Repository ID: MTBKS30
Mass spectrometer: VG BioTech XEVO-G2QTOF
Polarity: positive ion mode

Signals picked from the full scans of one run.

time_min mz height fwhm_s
9.66 167.998 1.7e2 5
9.66 109.020 1.3e2 1
9.67 158.964 2.8e2 2
9.67 141.959 2.2e2 3
9.67 190.957 1.1e2 2
9.68 113.018 2.3e2 1
9.68 141.962 1.9e2 2
9.68 176.092 1.2e2 3
9.69 113.015 3.5e2 2
9.69 108.023 1.2e2 1
9.70 354.410 1.1e2 3
9.71 131.533 2.5e2 1
9.71 140.997 1.4e2 2
9.71 90.510 2.2e2 2
9.71 148.058 1.9e2 2
9.72 182.963 1.5e2 5
9.72 160.984 1.2e2 4
9.72 147.930 1.4e2 2
9.72 126.974 1.4e2 1
9.73 284.909 1.5e2 3
9.73 114.015 1.1e2 5
9.74 186.958 1.2e2 5
9.74 223.990 3.1e2 3
9.74 158.960 3.1e2 6
9.74 297.245 1.5e2 3
9.74 190.959 1.3e2 5
9.74 113.019 2.3e2 4
9.74 188.957 2.1e2 5
9.74 279.229 1.7e2 3
9.77 224.165 1.9e2 3
9.77 98.511 1.6e2 2
9.77 94.044 1.5e2 4
9.77 149.934 1.4e2 4
9.77 101.072 1.3e2 4
9.77 160.096 1.2e2 4
9.77 109.522 1.1e2 6
9.77 186.982 3.4e2 5
9.77 141.984 2.0e2 4
9.77 223.983 1.5e2 4
9.78 255.230 3.5e2 1
